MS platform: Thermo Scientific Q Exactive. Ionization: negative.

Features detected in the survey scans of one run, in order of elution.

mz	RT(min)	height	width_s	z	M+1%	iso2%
90.010	4.52	3.8e4	227	-	-	-
166.983	4.55	1.2e5	71	-	-	-
132.929	4.55	8.4e4	13	-	-	-
100.985	4.55	6.2e4	68	-	-	-
222.990	4.55	6.1e4	65	-	-	-
130.931	4.57	1.8e5	16	-	-	-
258.921	4.57	1.4e5	66	-	-	-
78.986	4.57	8.1e4	9	-	-	-
96.985	4.57	6.6e4	89	-	-	-
95.010	4.60	1.1e5	16	-	-	-
276.931	4.60	1.0e5	66	-	-	-
278.000	4.60	9.0e4	69	-	-	-
300.968	4.60	7.3e4	63	-	-	-
146.082	4.60	4.6e4	9	-	-	-
137.027	4.60	4.0e4	72	-	-	-
94.951	4.62	1.0e5	16	-	-	-
194.906	4.62	9.8e4	75	-	-	-
173.957	4.62	9.3e4	66	-	-	-
174.954	4.65	6.7e4	68	-	-	-
194.940	4.65	6.3e4	52	-	-	-
155.947	4.65	5.3e4	81	-	-	-
313.931	4.65	5.1e4	50	-	-	-
235.953	4.67	3.6e5	66	-	-	-
99.006	4.67	1.4e5	72	-	-	-
232.924	4.67	6.1e4	55	-	-	-
72.009	4.67	5.9e4	121	-	-	-
105.038	4.69	1.0e5	168	-	-	-
135.031	4.69	5.1e4	42	-	-	-
124.051	4.79	1.9e5	9	-	-	-
236.953	4.82	4.8e4	58	-	-	-
298.913	4.82	4.0e4	55	-	-	-
109.040	4.89	2.7e5	41	1	7	-
205.062	4.92	9.8e4	10	-	-	-
159.009	4.92	8.0e4	59	-	-	-
158.124	4.92	7.4e4	9	-	-	-
96.960	4.97	5.6e4	9	-	-	-
119.035	4.97	3.6e4	12	-	-	-
136.040	5.01	1.7e5	16	-	-	-
134.973	5.01	8.4e4	61	-	-	-
155.027	5.01	8.2e4	160	-	-	-
